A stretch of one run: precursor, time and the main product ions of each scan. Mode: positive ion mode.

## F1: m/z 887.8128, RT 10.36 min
(564.5066 105)
(587.5027 276)
(588.5065 619)
(589.5178 506)
(590.5214 999)
(591.5347 192)
(592.5379 347)
(599.5023 292)
(600.5057 633)
(601.5181 193)
(602.5214 367)
(614.5211 155)
(869.8511 458)
(870.7623 685)

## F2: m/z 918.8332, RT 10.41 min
(264.2684 46)
(601.5184 27)
(603.5331 23)
(612.8860 74)
(613.8921 926)
(614.6229 56)
(614.8958 999)
(615.8986 74)

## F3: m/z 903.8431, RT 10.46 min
(578.5211 110)
(579.5261 101)
(580.5292 69)
(600.5071 119)
(601.5123 341)
(602.5207 609)
(603.5267 905)
(604.5325 999)
(605.5416 715)
(606.5449 587)
(629.5417 128)
(630.5461 126)
(868.7764 70)
(886.7866 508)

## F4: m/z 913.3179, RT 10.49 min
(591.5345 420)
(592.5376 630)
(608.8608 226)
(609.8677 298)
(610.8725 197)
(611.8823 152)
(612.8830 101)
(613.5191 90)
(614.5233 145)
(625.5172 96)
(626.5250 182)
(895.8702 144)
(896.7754 215)
(913.3193 999)

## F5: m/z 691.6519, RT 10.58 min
(135.1170 22)
(147.1166 33)
(161.1321 39)
(243.2106 23)
(369.3518 778)
(370.3555 999)
(674.5928 20)

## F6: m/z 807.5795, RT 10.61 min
(121.0999 33)
(135.1157 35)
(149.1287 17)
(184.0723 203)
(185.0795 34)
(247.2392 34)
(319.1941 35)
(369.3468 30)
(577.5167 72)
(624.4944 25)
(747.5613 122)
(748.5631 72)
(789.7963 22)
(807.5722 999)

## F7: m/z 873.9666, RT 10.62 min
(265.2707 87)
(574.4921 155)
(575.5032 999)
(576.5064 552)
(577.5175 756)
(578.5211 91)
(591.5352 135)
(599.5025 165)
(600.5084 322)
(601.5185 744)
(602.5214 136)
(603.5342 236)
(856.7476 217)
(857.7587 87)

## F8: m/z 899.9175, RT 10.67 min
(265.2717 58)
(577.5188 72)
(578.5198 210)
(599.5005 161)
(600.5056 299)
(601.5153 232)
(602.5219 389)
(603.5334 128)
(604.5350 112)
(617.5414 84)
(626.5180 96)
(628.5258 58)
(882.7592 296)
(896.7784 999)

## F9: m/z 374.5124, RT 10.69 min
(82.0757 98)
(96.0892 64)
(162.1335 28)
(231.2093 33)
(255.2304 190)
(334.1681 999)
(356.3005 164)

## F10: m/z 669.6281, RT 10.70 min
(135.1167 20)
(147.1171 25)
(161.1329 29)
(162.1356 24)
(244.2144 22)
(369.3511 228)
(370.1754 21)
(370.3546 854)
(371.3585 999)
(372.3618 445)
(669.6270 483)

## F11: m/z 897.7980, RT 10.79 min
(265.2530 58)
(575.4943 43)
(576.5068 66)
(577.5179 941)
(579.5336 913)
(599.4994 78)
(600.5086 90)
(602.5208 83)
(605.5490 999)
(615.5241 47)
(617.6399 55)
(641.5485 73)
(880.7433 108)
(894.8985 52)

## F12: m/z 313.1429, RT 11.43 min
(91.0546 702)
(105.0288 83)
(121.0303 64)
(123.1149 31)
(149.0234 999)
(187.0302 45)
(205.0851 246)
(210.9281 70)
(226.9876 65)
(253.1516 26)
(253.2179 35)
(269.0347 122)
(281.2516 42)
(313.1411 194)

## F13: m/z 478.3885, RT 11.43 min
(88.1124 999)
(478.3882 424)

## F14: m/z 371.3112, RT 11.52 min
(129.0547 987)
(147.0648 252)
(147.1166 186)
(148.1205 298)
(149.1283 179)
(161.1321 330)
(162.1346 272)
(163.1444 201)
(216.1843 163)
(219.2036 152)
(259.1909 469)
(266.9983 301)
(355.0703 999)
(371.3149 840)

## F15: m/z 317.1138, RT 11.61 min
(98.9746 50)
(172.9373 29)
(225.1584 22)
(235.1285 22)
(256.8847 75)
(256.9344 22)
(256.9645 186)
(257.1135 23)
(257.1362 29)
(274.9728 51)
(281.1353 24)
(299.1647 53)
(300.1416 69)
(317.1148 999)

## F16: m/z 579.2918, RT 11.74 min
(301.1407 999)
(579.2922 131)

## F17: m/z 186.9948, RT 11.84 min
(85.9459 31)
(88.0222 74)
(104.9926 999)
(127.9556 380)
(145.0967 69)
(145.9655 41)
(169.9657 375)
(186.9947 261)

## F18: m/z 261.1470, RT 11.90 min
(98.9755 999)
(99.9794 213)
(116.9889 80)
(140.0014 398)
(140.9783 106)
(141.0040 132)
(158.9952 193)
(159.0329 218)
(159.9984 147)
(160.0352 219)
(200.9214 133)
(201.0229 140)
(201.0612 158)
(242.9711 255)

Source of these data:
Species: Homo sapiens
Preparation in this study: Serum lipid extraction.
Sample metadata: clinical group: secondary progressive multiple sclerosis; method: LC-QTOF positive mode; material: serum
Project: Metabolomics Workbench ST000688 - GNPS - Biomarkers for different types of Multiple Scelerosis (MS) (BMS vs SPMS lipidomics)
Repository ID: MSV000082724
